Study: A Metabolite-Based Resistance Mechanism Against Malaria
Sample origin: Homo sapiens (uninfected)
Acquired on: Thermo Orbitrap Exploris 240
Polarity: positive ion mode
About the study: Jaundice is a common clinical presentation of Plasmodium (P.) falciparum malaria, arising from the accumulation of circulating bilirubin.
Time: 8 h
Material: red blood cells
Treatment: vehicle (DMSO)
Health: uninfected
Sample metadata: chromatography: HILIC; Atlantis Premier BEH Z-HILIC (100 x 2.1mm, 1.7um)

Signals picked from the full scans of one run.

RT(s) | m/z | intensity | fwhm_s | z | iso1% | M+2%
50 | 180.0652 | 8.9e4 | 8 | - | - | -
50 | 240.1591 | 8.4e4 | 4 | - | - | -
50 | 599.2490 | 8.3e4 | 5 | - | - | -
50 | 436.1864 | 8.2e4 | 4 | - | - | -
50 | 426.2692 | 7.4e4 | 4 | - | - | -
50 | 288.1802 | 6.9e4 | 6 | - | - | -
50 | 627.2434 | 5.9e4 | 6 | - | - | -
50 | 510.2226 | 5.4e4 | 6 | - | - | -
50 | 398.2743 | 5.2e4 | 4 | - | - | -
51 | 296.2427 | 4.6e5 | 5 | - | - | -
51 | 244.1904 | 3.4e5 | 5 | - | - | -
51 | 540.2332 | 2.9e5 | 6 | 1 | 29 | -
51 | 226.1070 | 2.7e5 | 7 | - | - | -
51 | 246.0969 | 1.8e5 | 7 | - | - | -
51 | 496.2071 | 1.6e5 | 6 | - | - | -
51 | 760.5835 | 1.5e5 | 6 | - | - | -
51 | 508.2069 | 1.3e5 | 6 | - | - | -
51 | 198.1122 | 1.3e5 | 6 | - | - | -
51 | 734.5683 | 1.1e5 | 6 | - | - | -
51 | 317.1491 | 1.1e5 | 6 | - | - | -
51 | 268.2115 | 1.0e5 | 5 | - | - | -
51 | 258.1333 | 9.3e4 | 4 | - | - | -
51 | 498.2229 | 6.6e4 | 4 | - | - | -
52 | 317.1127 | 5.4e5 | 4 | - | - | -
52 | 273.1668 | 4.3e5 | 4 | - | - | -
52 | 629.2594 | 2.8e5 | 3 | - | - | -
52 | 285.1230 | 2.2e5 | 5 | - | - | -
52 | 395.1807 | 2.2e5 | 4 | - | - | -
52 | 524.2018 | 2.1e5 | 5 | - | - | -
52 | 186.1485 | 2.0e5 | 4 | - | - | -
52 | 316.1175 | 1.8e5 | 4 | - | - | -
52 | 75.0439 | 1.3e5 | 5 | - | - | -
52 | 230.1748 | 1.2e5 | 5 | - | - | -
52 | 526.2177 | 1.1e5 | 5 | - | - | -
52 | 312.2376 | 1.1e5 | 5 | - | - | -
52 | 538.2179 | 1.1e5 | 6 | - | - | -
52 | 313.1178 | 1.1e5 | 5 | - | - | -
52 | 422.2280 | 9.9e4 | 5 | - | - | -
52 | 399.1523 | 9.1e4 | 4 | - | - | -
52 | 661.2859 | 8.9e4 | 4 | - | - | -
52 | 211.1326 | 7.6e4 | 4 | - | - | -
52 | 228.1591 | 6.9e4 | 4 | - | - | -
53 | 422.3257 | 5.7e5 | 4 | - | - | -
53 | 268.1750 | 4.2e5 | 4 | - | - | -
53 | 355.1259 | 3.6e5 | 4 | - | - | -
53 | 450.3571 | 3.4e5 | 6 | - | - | -
53 | 528.2331 | 3.0e5 | 4 | - | - | -
53 | 494.1913 | 2.7e5 | 4 | - | - | -
53 | 228.1227 | 2.6e5 | 4 | - | - | -
53 | 421.1598 | 2.6e5 | 4 | - | - | -
53 | 619.1626 | 2.5e5 | 6 | - | - | -
53 | 342.2117 | 2.5e5 | 5 | - | - | -
53 | 240.0863 | 2.4e5 | 7 | - | - | -
53 | 678.4689 | 1.7e5 | 5 | - | - | -
53 | 405.1650 | 1.7e5 | 9 | - | - | -
53 | 198.1486 | 1.6e5 | 6 | - | - | -
53 | 116.1068 | 1.4e5 | 8 | - | - | -
53 | 403.1494 | 1.2e5 | 4 | - | - | -
53 | 542.2125 | 7.6e4 | 4 | - | - | -
53 | 687.2639 | 7.6e4 | 6 | - | - | -
53 | 214.1434 | 5.6e4 | 6 | - | - | -
54 | 450.3781 | 5.1e5 | 4 | - | - | -
54 | 442.3519 | 5.1e5 | 4 | - | - | -
54 | 370.2428 | 4.9e5 | 5 | - | - | -
54 | 650.4378 | 4.7e5 | 4 | - | - | -
54 | 244.1175 | 3.6e5 | 4 | - | - | -
54 | 423.1756 | 3.5e5 | 3 | - | - | -
54 | 409.1598 | 3.3e5 | 6 | - | - | -
54 | 512.2020 | 3.1e5 | 4 | - | - | -
54 | 254.1595 | 2.7e5 | 4 | - | - | -
54 | 466.3516 | 2.6e5 | 4 | - | - | -
54 | 214.2525 | 2.3e5 | 6 | - | - | -
54 | 407.1807 | 2.1e5 | 6 | - | - | -
54 | 237.1329 | 1.9e5 | 4 | - | - | -
54 | 482.1914 | 1.7e5 | 6 | - | - | -
54 | 586.3611 | 1.7e5 | 7 | - | - | -
54 | 443.2719 | 1.4e5 | 4 | - | - | -
55 | 223.1536 | 5.6e5 | 5 | - | - | -
55 | 608.3843 | 5.4e5 | 4 | - | - | -
55 | 214.1070 | 5.1e5 | 5 | - | - | -
55 | 193.1431 | 4.8e5 | 3 | - | - | -
55 | 186.2213 | 4.8e5 | 3 | - | - | -
55 | 694.4210 | 4.6e5 | 4 | 1 | 28 | -
55 | 650.3946 | 4.6e5 | 3 | 2 | 44 | -
55 | 200.0914 | 4.5e5 | 4 | - | - | -
55 | 188.1278 | 4.3e5 | 4 | - | - | -
55 | 628.3815 | 4.2e5 | 3 | - | - | -
55 | 672.4078 | 4.1e5 | 3 | 2 | 56 | -
55 | 328.2324 | 3.9e5 | 4 | - | - | -
55 | 287.0804 | 3.7e5 | 4 | - | - | -
55 | 230.1021 | 3.6e5 | 3 | - | - | -
55 | 379.1496 | 3.5e5 | 3 | - | - | -
55 | 738.4466 | 3.5e5 | 4 | 1 | 32 | -
55 | 716.4337 | 3.5e5 | 5 | 2 | 78 | -
55 | 521.3421 | 3.5e5 | 3 | - | - | -
55 | 238.1645 | 3.5e5 | 3 | - | - | -
55 | 482.3473 | 3.5e5 | 4 | - | - | -
55 | 226.1646 | 3.4e5 | 3 | - | - | -
55 | 760.4599 | 3.4e5 | 4 | 1 | 65 | -
55 | 144.9819 | 3.3e5 | 5 | - | - | -
55 | 407.1441 | 3.3e5 | 3 | - | - | -
55 | 139.1228 | 2.9e5 | 4 | - | - | -
55 | 349.1388 | 2.8e5 | 6 | - | - | -
55 | 544.2282 | 2.8e5 | 4 | - | - | -
55 | 464.3361 | 2.7e5 | 4 | - | - | -
55 | 125.1071 | 2.5e5 | 5 | - | - | -
55 | 381.1652 | 2.4e5 | 4 | - | - | -
55 | 154.0860 | 2.3e5 | 6 | - | - | -
55 | 571.6857 | 2.2e5 | 5 | 3 | 66 | -
55 | 782.4732 | 2.2e5 | 3 | 2 | 82 | -
55 | 594.3756 | 2.1e5 | 3 | - | - | -
55 | 210.0757 | 2.0e5 | 4 | - | - | -
55 | 232.1179 | 1.9e5 | 3 | - | - | -
55 | 574.2329 | 1.8e5 | 5 | - | - | -
55 | 652.4102 | 1.8e5 | 4 | - | - | -
55 | 377.1338 | 1.8e5 | 6 | - | - | -
55 | 606.8701 | 1.7e5 | 4 | - | - | -
55 | 694.9222 | 1.6e5 | 5 | 2 | 81 | -
55 | 222.1485 | 1.6e5 | 3 | - | - | -
55 | 666.4327 | 1.6e5 | 3 | - | - | -
55 | 146.9801 | 1.5e5 | 6 | - | - | -
55 | 168.0652 | 1.5e5 | 3 | - | - | -
55 | 804.9873 | 1.5e5 | 4 | - | - | -
55 | 556.2254 | 1.4e5 | 6 | - | - | -
55 | 304.2111 | 1.3e5 | 4 | - | - | -
55 | 373.1388 | 1.3e5 | 6 | - | - | -
55 | 616.0468 | 1.3e5 | 4 | - | - | -
55 | 215.1250 | 1.2e5 | 4 | - | - | -
55 | 560.2208 | 1.2e5 | 4 | - | - | -
55 | 542.3353 | 1.1e5 | 6 | 3 | 81 | -
55 | 346.2218 | 9.7e4 | 9 | - | - | -
55 | 228.0863 | 9.4e4 | 6 | - | - | -
55 | 208.1329 | 9.0e4 | 7 | - | - | -
55 | 630.3875 | 8.4e4 | 4 | - | - | -
55 | 703.5735 | 7.8e4 | 4 | - | - | -
56 | 190.9791 | 4.5e5 | 4 | - | - | -
56 | 302.1958 | 3.9e5 | 6 | - | - | -
56 | 261.1113 | 2.6e5 | 3 | - | - | -
56 | 122.0962 | 2.2e5 | 5 | - | - | -
56 | 202.1417 | 2.1e5 | 4 | - | - | -
56 | 298.0962 | 2.0e5 | 3 | - | - | -
56 | 258.1695 | 1.8e5 | 4 | - | - | -
56 | 182.9848 | 1.7e5 | 11 | - | - | -
56 | 178.1223 | 1.4e5 | 4 | - | - | -
56 | 139.9877 | 1.3e5 | 8 | - | - | -
56 | 223.9880 | 1.1e5 | 11 | - | - | -
56 | 586.6956 | 8.1e4 | 7 | 3 | 98 | -
56 | 514.2124 | 6.2e4 | 5 | - | - | -
57 | 186.9807 | 4.2e5 | 7 | - | - | -
57 | 118.1224 | 9.4e4 | 8 | - | - | -
57 | 131.1177 | 8.3e4 | 17 | - | - | -
57 | 572.3548 | 6.1e4 | 6 | - | - | -
57 | 138.0911 | 5.6e4 | 6 | - | - | -
57 | 130.0860 | 4.6e4 | 13 | - | - | -
58 | 150.0547 | 4.4e5 | 9 | 1 | 8 | -
58 | 173.0781 | 4.2e5 | 6 | 1 | 7 | -
58 | 102.1275 | 3.8e5 | 18 | - | - | -
58 | 293.1491 | 3.5e5 | 6 | - | - | -
58 | 100.1118 | 2.9e5 | 10 | - | - | -
58 | 97.0758 | 2.7e5 | 12 | - | - | -
58 | 168.1228 | 2.2e5 | 6 | - | - | -
58 | 90.0911 | 1.4e5 | 18 | - | - | -
58 | 86.0962 | 8.4e4 | 13 | - | - | -
58 | 115.0864 | 5.2e4 | 17 | - | - | -
58 | 268.1037 | 4.8e4 | 9 | - | - | -
58 | 192.1591 | 4.7e4 | 9 | - | - | -
58 | 163.1227 | 4.7e4 | 12 | - | - | -
58 | 128.1432 | 4.5e4 | 7 | - | - | -
58 | 188.9783 | 4.3e4 | 6 | - | - | -
59 | 73.0759 | 6.2e4 | 14 | - | - | -
60 | 118.0860 | 3.0e5 | 17 | - | - | -
60 | 98.0711 | 7.1e4 | 7 | - | - | -
60 | 276.1801 | 5.4e4 | 7 | - | - | -
60 | 139.0500 | 5.4e4 | 12 | - | - | -
60 | 221.1695 | 5.0e4 | 6 | - | - | -
61 | 243.1825 | 1.0e5 | 9 | 2 | 31 | -
61 | 183.0842 | 7.6e4 | 10 | - | - | -
62 | 232.1540 | 5.2e5 | 8 | 1 | 11 | -
62 | 100.0755 | 5.3e4 | 19 | - | - | -
62 | 274.1392 | 4.5e4 | 7 | - | - | -
62 | 80.0493 | 3.2e5 | 12 | 1 | 6 | -
62 | 175.0863 | 1.8e5 | 16 | - | - | -
62 | 69.0446 | 5.9e4 | 17 | - | - | -
62 | 172.9767 | 4.4e4 | 6 | - | - | -
65 | 388.3164 | 5.9e4 | 33 | - | - | -
66 | 196.1540 | 5.3e4 | 18 | - | - | -
69 | 374.3008 | 5.1e4 | 20 | - | - | -
70 | 393.3385 | 5.4e4 | 34 | - | - | -
71 | 123.0551 | 4.7e5 | 10 | - | - | -
73 | 123.0551 | 5.6e5 | 7 | 1 | 7 | -
73 | 375.3212 | 2.7e5 | 20 | 1 | 25 | 7
73 | 115.1228 | 1.1e5 | 23 | - | - | -
73 | 460.2684 | 9.4e4 | 12 | 1 | 30 | -
73 | 259.1226 | 5.2e4 | 31 | - | - | -
74 | 97.0394 | 4.0e5 | 9 | 1 | 5 | -
74 | 83.0602 | 2.0e5 | 7 | - | - | -
75 | 279.0929 | 5.0e4 | 28 | - | - | -
76 | 80.0204 | 2.7e5 | 17 | - | - | -
77 | 85.0758 | 3.7e5 | 5 | - | - | -
77 | 74.0599 | 9.9e4 | 41 | - | - | -
77 | 101.0707 | 5.3e4 | 16 | - | - | -
78 | 75.0996 | 1.8e5 | 30 | - | - | -
80 | 352.2324 | 8.1e4 | 22 | 1 | 20 | -
80 | 448.3625 | 5.2e4 | 21 | - | - | -
81 | 708.5103 | 4.1e5 | 21 | 1 | 53 | 14
81 | 334.3373 | 1.3e5 | 29 | - | - | -
81 | 360.3620 | 9.5e4 | 28 | - | - | -
82 | 305.3027 | 3.9e5 | 25 | 1 | 12 | -
82 | 322.2582 | 6.2e4 | 19 | - | - | -
83 | 315.1335 | 2.2e5 | 8 | 1 | 16 | -
83 | 310.2220 | 1.1e5 | 6 | - | - | -
83 | 364.3416 | 1.1e5 | 28 | - | - | -
83 | 452.3938 | 1.1e5 | 128 | - | - | -
83 | 228.2682 | 1.1e5 | 24 | - | - | -
83 | 333.1440 | 8.0e4 | 8 | - | - | -
83 | 625.1774 | 7.5e4 | 12 | 1 | 40 | 48
83 | 378.3572 | 4.9e4 | 23 | - | - | -
83 | 200.0915 | 4.8e4 | 5 | - | - | -
83 | 608.3840 | 4.6e4 | 12 | - | - | -
84 | 144.9819 | 3.2e5 | 12 | - | - | -
84 | 146.9801 | 1.4e5 | 10 | - | - | -
84 | 343.3314 | 7.9e4 | 22 | - | - | -
84 | 281.2947 | 4.8e4 | 17 | - | - | -
84 | 392.2637 | 4.3e4 | 17 | - | - | -
85 | 344.2273 | 3.9e5 | 9 | 1 | 17 | -
85 | 388.2536 | 2.7e5 | 10 | 1 | 16 | 10
85 | 328.2325 | 2.5e5 | 5 | 1 | 14 | -
85 | 432.2796 | 1.9e5 | 13 | 1 | 18 | -
85 | 253.2635 | 1.5e5 | 20 | - | - | -
85 | 476.3059 | 1.4e5 | 15 | - | - | -
85 | 196.0965 | 7.0e4 | 6 | - | - | -
85 | 256.2996 | 6.4e4 | 17 | - | - | -
85 | 195.1853 | 5.2e4 | 6 | - | - | -
85 | 318.1906 | 4.5e4 | 21 | - | - | -
86 | 170.1173 | 4.3e5 | 4 | - | - | -
86 | 198.0758 | 3.7e5 | 4 | - | - | -
86 | 167.1540 | 3.6e5 | 9 | 1 | 15 | -
86 | 318.2997 | 3.3e5 | 4 | - | - | -
86 | 283.1747 | 3.2e5 | 7 | 1 | 17 | -
86 | 188.1278 | 2.4e5 | 4 | - | - | -
86 | 287.0803 | 2.0e5 | 17 | - | - | -
86 | 370.2947 | 1.8e5 | 5 | - | - | -
86 | 344.2790 | 1.5e5 | 4 | - | - | -
86 | 421.1599 | 1.3e5 | 3 | - | - | -
86 | 358.2945 | 1.0e5 | 5 | - | - | -
86 | 214.2526 | 8.4e4 | 17 | - | - | -
86 | 181.1697 | 8.1e4 | 4 | - | - | -
86 | 269.2584 | 8.0e4 | 4 | - | - | -
86 | 520.3319 | 7.8e4 | 13 | 1 | 37 | -
86 | 296.2062 | 7.7e4 | 4 | - | - | -
86 | 321.1305 | 6.8e4 | 4 | - | - | -
86 | 624.1696 | 6.0e4 | 11 | - | - | -
86 | 228.2318 | 4.6e4 | 7 | - | - | -
86 | 466.4092 | 4.6e4 | 8 | - | - | -
86 | 297.2896 | 4.6e4 | 13 | - | - | -
86 | 362.3260 | 4.5e4 | 7 | - | - | -
86 | 619.1626 | 5.1e5 | 6 | 1 | 45 | -
86 | 277.1043 | 2.9e5 | 4 | - | - | -
86 | 261.1304 | 2.6e5 | 4 | - | - | -
86 | 456.3312 | 1.7e5 | 6 | - | - | -
86 | 316.2477 | 7.8e4 | 5 | - | - | -
86 | 328.2129 | 7.7e4 | 7 | - | - | -
86 | 326.3776 | 5.4e4 | 22 | - | - | -
86 | 480.3325 | 5.1e4 | 4 | - | - | -
86 | 228.0863 | 4.6e4 | 4 | - | - | -
87 | 88.0755 | 1.9e5 | 27 | - | - | -
87 | 182.1900 | 1.1e5 | 7 | - | - | -
88 | 68.4642 | 4.4e5 | 3 | - | - | -
88 | 212.1489 | 4.1e5 | 5 | - | - | -
88 | 233.0782 | 3.8e5 | 5 | - | - | -
88 | 217.1043 | 3.7e5 | 5 | - | - | -
88 | 284.1871 | 3.6e5 | 4 | - | - | -
88 | 89.0595 | 1.4e5 | 4 | - | - | -
88 | 133.0857 | 1.2e5 | 5 | - | - | -
88 | 177.1118 | 1.2e5 | 5 | - | - | -
88 | 261.1112 | 9.6e4 | 4 | - | - | -
88 | 283.1906 | 9.6e4 | 5 | - | - | -
89 | 123.0551 | 3.7e5 | 9 | - | - | -
89 | 186.2213 | 3.4e5 | 4 | - | - | -
89 | 408.3677 | 1.4e5 | 43 | - | - | -
89 | 298.2736 | 5.7e4 | 88 | - | - | -
89 | 692.1054 | 5.5e4 | 4 | - | - | -
89 | 298.1855 | 5.2e4 | 14 | - | - | -
89 | 422.3834 | 4.7e4 | 20 | - | - | -
89 | 442.3368 | 4.6e4 | 26 | - | - | -
90 | 76.0391 | 4.5e5 | 23 | - | - | -
90 | 697.2104 | 1.9e5 | 4 | 1 | 44 | 47
90 | 288.2164 | 1.8e5 | 4 | - | - | -
90 | 540.4461 | 6.8e4 | 23 | - | - | -
90 | 354.2844 | 4.5e4 | 15 | - | - | -
91 | 391.1494 | 2.8e5 | 7 | - | - | -
91 | 77.1323 | 2.3e5 | 5 | - | - | -
91 | 380.3365 | 1.5e5 | 151 | - | - | -
91 | 564.3578 | 5.6e4 | 14 | - | - | -
91 | 800.0622 | 4.8e4 | 4 | - | - | -
91 | 338.3412 | 4.7e4 | 11 | - | - | -
92 | 661.2330 | 2.9e5 | 7 | 1 | 49 | -
92 | 341.2428 | 2.3e5 | 7 | - | - | -
92 | 803.2961 | 1.7e5 | 6 | 1 | 53 | -
92 | 526.4305 | 1.5e5 | 45 | - | - | -
92 | 617.2050 | 1.4e5 | 18 | - | - | -
92 | 686.1688 | 1.3e5 | 17 | - | - | -
92 | 424.3626 | 1.3e5 | 158 | - | - | -
92 | 187.2247 | 1.1e5 | 3 | - | - | -
92 | 570.4565 | 9.4e4 | 42 | - | - | -
92 | 698.0902 | 9.2e4 | 8 | - | - | -
92 | 827.2588 | 8.0e4 | 4 | - | - | -
92 | 404.3113 | 7.8e4 | 5 | - | - | -
92 | 223.9432 | 6.9e4 | 8 | - | - | -
92 | 338.2532 | 5.7e4 | 31 | - | - | -
93 | 669.1785 | 5.7e5 | 9 | 1 | 34 | 32
93 | 661.1732 | 3.3e5 | 12 | 1 | 39 | -
93 | 286.2008 | 2.7e5 | 4 | - | - | -
93 | 617.2119 | 2.6e5 | 12 | - | - | -
93 | 617.1455 | 2.4e5 | 7 | - | - | -
93 | 68.2427 | 2.2e5 | 11 | - | - | -
93 | 68.6873 | 2.1e5 | 5 | - | - | -
93 | 154.0452 | 1.7e5 | 12 | - | - | -
93 | 482.4043 | 1.7e5 | 229 | - | - | -
93 | 675.2116 | 1.5e5 | 17 | 1 | 53 | -
93 | 655.2070 | 1.2e5 | 16 | - | - | -
93 | 698.1419 | 1.2e5 | 7 | - | - | -
93 | 660.1660 | 1.1e5 | 12 | - | - | -
93 | 512.4147 | 1.1e5 | 198 | - | - | -
93 | 674.2165 | 1.1e5 | 6 | - | - | -
93 | 705.2435 | 9.5e4 | 10 | - | - | -
93 | 496.4199 | 8.7e4 | 113 | - | - | -
93 | 614.4821 | 8.2e4 | 13 | - | - | -
93 | 154.2959 | 7.9e4 | 9 | - | - | -
93 | 154.0430 | 7.7e4 | 7 | - | - | -
93 | 556.4411 | 7.6e4 | 28 | - | - | -
93 | 244.1903 | 6.4e4 | 74 | - | - | -
93 | 73.0229 | 6.0e4 | 6 | - | - | -
93 | 665.1634 | 5.1e4 | 24 | - | - | -
93 | 282.2787 | 4.3e4 | 82 | - | - | -
94 | 301.1178 | 5.6e5 | 5 | - | - | -
94 | 159.0307 | 4.9e5 | 4 | - | - | -
94 | 697.1895 | 4.8e5 | 4 | 1 | 21 | -
94 | 379.1495 | 4.6e5 | 4 | - | - | -
94 | 120.0476 | 4.2e5 | 3 | - | - | -
94 | 77.2441 | 3.2e5 | 4 | - | - | -
94 | 200.0915 | 3.0e5 | 5 | - | - | -
94 | 316.2112 | 2.7e5 | 6 | - | - | -
94 | 168.1228 | 2.6e5 | 3 | - | - | -
94 | 301.9572 | 2.4e5 | 3 | - | - | -
94 | 198.0759 | 2.3e5 | 6 | - | - | -
94 | 407.1443 | 2.2e5 | 4 | - | - | -
94 | 139.1228 | 2.1e5 | 4 | - | - | -
94 | 173.0782 | 1.8e5 | 6 | - | - | -
94 | 544.2281 | 1.7e5 | 3 | - | - | -
94 | 720.2338 | 1.2e5 | 17 | - | - | -
94 | 309.2266 | 1.0e5 | 160 | - | - | -
94 | 452.3214 | 7.8e4 | 12 | - | - | -
94 | 420.3313 | 7.6e4 | 108 | - | - | -
94 | 130.0861 | 7.5e4 | 7 | - | - | -
94 | 600.4660 | 6.9e4 | 17 | - | - | -
94 | 389.1334 | 6.8e4 | 4 | - | - | -
94 | 243.2063 | 6.4e4 | 7 | - | - | -
94 | 174.1308 | 6.0e4 | 10 | - | - | -
95 | 482.3233 | 5.3e5 | 3 | 1 | 29 | -
95 | 482.3596 | 4.2e5 | 3 | - | - | -
95 | 520.3389 | 4.1e5 | 3 | - | - | -
95 | 468.3441 | 2.7e5 | 3 | - | - | -
95 | 494.3234 | 2.5e5 | 3 | - | - | -
95 | 530.4017 | 2.4e5 | 3 | - | - | -
95 | 468.3075 | 2.3e5 | 3 | - | - | -
95 | 518.3209 | 1.9e5 | 4 | - | - | -
95 | 454.3284 | 1.7e5 | 3 | - | - | -
95 | 511.3584 | 1.4e5 | 3 | - | - | -
95 | 62.0183 | 1.3e5 | 5 | - | - | -
95 | 336.3103 | 1.1e5 | 130 | - | - | -
95 | 166.0859 | 8.2e4 | 7 | - | - | -
95 | 222.9704 | 7.3e4 | 6 | - | - | -
95 | 330.2632 | 6.2e4 | 7 | - | - | -
95 | 325.2481 | 5.1e4 | 20 | - | - | -
96 | 616.2088 | 4.5e5 | 13 | - | - | -
96 | 184.9852 | 2.7e5 | 15 | - | - | -
96 | 228.1954 | 2.7e5 | 130 | 1 | 16 | -
96 | 660.2125 | 1.6e5 | 12 | - | - | -
96 | 122.0962 | 1.2e5 | 194 | - | - | -
96 | 631.1618 | 8.5e4 | 13 | - | - | -
96 | 656.2094 | 6.7e4 | 7 | - | - | -
96 | 663.4523 | 6.2e4 | 83 | - | - | -
96 | 124.0391 | 4.8e4 | 64 | - | - | -
97 | 83.0602 | 2.7e5 | 34 | - | - | -
97 | 84.0806 | 1.6e5 | 100 | - | - | -
97 | 319.1218 | 1.5e5 | 3 | - | - | -
97 | 68.5753 | 1.4e5 | 14 | - | - | -
97 | 680.4785 | 1.2e5 | 86 | 1 | 48 | -
97 | 664.1598 | 1.1e5 | 21 | - | - | -
97 | 632.1692 | 8.6e4 | 19 | - | - | -
98 | 706.2184 | 1.9e5 | 19 | 1 | 51 | -
98 | 84.0441 | 4.7e4 | 7 | - | - | -
99 | 146.1537 | 2.3e5 | 6 | - | - | -
99 | 194.1172 | 1.9e5 | 7 | - | - | -
99 | 306.1477 | 8.9e4 | 5 | - | - | -
99 | 661.2165 | 6.5e4 | 12 | - | - | -
99 | 692.1058 | 5.3e4 | 21 | - | - | -
99 | 617.2212 | 5.2e4 | 11 | - | - | -
99 | 226.1797 | 5.0e4 | 105 | - | - | -
